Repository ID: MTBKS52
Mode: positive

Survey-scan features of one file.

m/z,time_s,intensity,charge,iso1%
101.085,756,8.5e0,-,-
110.522,757,1.2e1,-,-
102.510,757,7.4e0,-,-
113.521,757,7.1e0,-,-
141.964,757,7.5e1,-,-
143.960,757,6.1e1,-,-
113.018,757,3.8e1,-,-
137.980,757,9.8e0,-,-
114.968,757,6.5e0,-,-
139.989,758,4.6e1,-,-
223.986,759,8.4e1,-,-
303.879,759,5.1e0,-,-
100.509,759,5.4e1,-,-
101.501,759,4.1e0,-,-
111.523,760,6.3e1,-,-
141.002,760,3.5e1,-,-
115.965,761,1.7e1,-,-
188.972,761,1.6e1,-,-
113.015,761,3.7e1,-,-
144.977,761,1.9e1,-,-
110.519,761,1.5e1,-,-
109.522,761,1.0e1,-,-
102.504,761,6.7e0,-,-
130.970,762,2.4e1,-,-
108.029,762,1.2e1,-,-
149.028,762,1.0e1,-,-
192.997,762,8.1e0,-,-
181.990,762,7.1e0,-,-
241.888,763,2.4e1,-,-
128.953,763,1.9e1,-,-
108.969,763,7.4e0,-,-
149.982,763,2.0e1,-,-
100.008,763,8.8e0,-,-
226.011,763,7.1e0,-,-
110.020,764,8.1e1,-,-
125.981,764,1.5e1,-,-
271.877,764,8.8e0,-,-
236.954,765,7.5e0,-,-
101.044,765,1.5e1,-,-
137.958,766,1.4e1,-,-
183.075,766,4.1e0,-,-
101.007,766,9.1e0,-,-
154.969,767,7.5e1,-,-
165.984,767,4.1e1,-,-
101.072,767,2.4e1,-,-
517.354,767,1.4e1,-,-
159.972,767,1.0e1,-,-
113.015,768,4.0e1,-,-
256.897,768,8.4e0,-,-
112.640,768,6.1e0,-,-
287.877,768,4.7e0,-,-
183.981,768,1.9e1,-,-
114.012,768,9.1e0,-,-
576.520,768,4.6e0,-,-
112.518,769,3.6e1,-,-
117.974,769,5.1e0,-,-
113.963,769,2.2e1,-,-
160.978,769,7.1e0,-,-
143.963,770,5.7e1,-,-
139.990,770,4.6e1,-,-
140.994,771,4.2e1,-,-
224.990,771,1.8e1,-,-
141.983,772,3.9e1,-,-
108.021,772,1.3e1,-,-
112.522,773,5.2e1,-,-
145.982,773,1.6e1,-,-
158.961,774,7.7e1,-,-
110.019,774,6.4e1,-,-
112.515,775,3.9e1,-,-
102.025,775,8.0e0,-,-
111.524,775,7.6e1,-,-
241.887,775,2.9e1,-,-
113.017,776,4.3e1,-,-
130.007,776,9.1e0,-,-
108.022,777,1.4e1,-,-
119.014,777,9.6e0,-,-
181.981,777,7.4e0,-,-
146.980,777,5.1e0,-,-
126.981,778,1.6e1,-,-
239.899,778,6.1e0,-,-
154.975,778,8.1e1,-,-
140.952,779,2.4e1,-,-
128.955,780,1.4e1,-,-
159.964,780,8.3e0,-,-
112.518,780,4.1e1,-,-
139.991,781,5.4e1,-,-
178.997,781,1.1e1,-,-
102.035,782,9.4e0,-,-
102.093,782,7.1e0,-,-
110.018,783,7.2e1,-,-
243.879,783,1.5e1,-,-
110.518,783,9.1e0,-,-
341.882,783,5.1e0,-,-
112.522,785,4.3e1,-,-
195.994,785,4.3e1,-,-
241.883,785,3.1e1,-,-
169.976,785,6.1e0,-,-
110.943,785,4.7e0,-,-
111.521,786,7.7e1,-,-
144.978,786,1.7e1,-,-
187.978,786,1.3e1,-,-
286.906,786,1.1e1,-,-
101.008,786,1.1e1,-,-
143.966,786,6.6e1,-,-
178.984,787,1.2e1,-,-
165.985,787,4.8e1,-,-
100.012,787,1.9e1,-,-
144.984,788,2.2e1,-,-
188.971,788,1.2e1,-,-
301.138,788,9.1e0,-,-
115.969,788,2.0e1,-,-
604.591,788,6.1e0,-,-
243.890,789,2.1e1,-,-
154.973,790,7.2e1,-,-
100.510,790,6.0e1,-,-
151.970,790,1.8e1,-,-
140.951,791,2.3e1,-,-
141.966,791,7.4e1,-,-
113.969,791,2.7e1,-,-
153.955,791,1.4e1,-,-
111.970,792,1.3e1,-,-
158.965,793,7.4e1,-,-
166.953,793,4.9e0,-,-
140.990,794,3.7e1,-,-
110.019,795,7.1e1,-,-
172.979,795,1.7e1,-,-
114.012,795,1.2e1,-,-
144.979,796,2.2e1,-,-
130.967,796,1.3e1,-,-
128.951,796,1.1e1,-,-
115.964,797,1.7e1,-,-
124.956,797,1.2e1,-,-
149.936,797,4.5e0,-,-
130.958,797,1.0e1,-,-
196.987,797,5.1e0,-,-
142.988,798,1.9e1,-,-
436.370,798,8.1e0,-,-
158.960,798,5.6e1,-,-
186.972,799,7.5e1,-,-
113.017,799,4.2e1,-,-
186.982,799,8.7e1,-,-
141.002,799,4.6e1,-,-
180.983,799,6.1e0,-,-
113.962,800,2.9e1,-,-
100.014,800,1.8e1,-,-
128.967,800,7.1e0,-,-
112.155,800,5.1e0,-,-
111.521,801,7.7e1,-,-
101.071,801,3.0e1,-,-
254.904,801,7.8e0,-,-
560.516,801,6.1e0,-,-
146.969,801,5.8e0,-,-
187.973,803,1.4e1,-,-
112.520,805,4.8e1,-,-
154.973,805,6.7e1,-,-
115.969,806,1.2e1,-,-
147.053,806,7.1e0,-,-
117.969,806,5.1e0,-,-
142.988,806,2.0e1,-,-
101.512,806,1.5e1,-,-
196.988,806,1.1e1,-,-
243.885,807,2.2e1,-,-
145.958,809,3.3e1,-,-
124.960,809,6.1e0,-,-
186.980,809,9.0e1,-,-
113.013,809,3.2e1,-,-
196.002,811,3.7e1,-,-
158.963,811,5.0e1,-,-
564.598,812,4.4e0,-,-
101.072,813,3.6e1,-,-
112.518,814,4.3e1,-,-
153.969,815,1.8e1,-,-
113.514,815,8.1e0,-,-
141.001,816,4.2e1,-,-
143.961,816,6.1e1,-,-
110.020,816,6.0e1,-,-
119.010,816,9.1e0,-,-
100.019,817,1.4e1,-,-
178.985,817,1.4e1,-,-
258.900,817,1.3e1,-,-
110.521,817,9.5e0,-,-
490.485,818,8.1e0,-,-
619.407,819,9.1e0,-,-
151.978,819,1.9e1,-,-
113.015,820,4.6e1,-,-
183.975,820,2.5e1,-,-
443.333,820,1.9e1,-,-
101.506,820,1.2e1,-,-
145.954,821,3.3e1,-,-
166.966,821,9.1e0,-,-
113.512,821,6.2e0,-,-
243.885,822,2.9e1,-,-
142.988,822,2.4e1,-,-
125.961,822,1.1e1,-,-
660.655,822,6.1e0,-,-
112.100,822,5.3e0,-,-
165.984,823,2.7e1,-,-
302.894,823,1.0e1,-,-
126.985,823,4.1e0,-,-
141.960,824,7.1e1,-,-
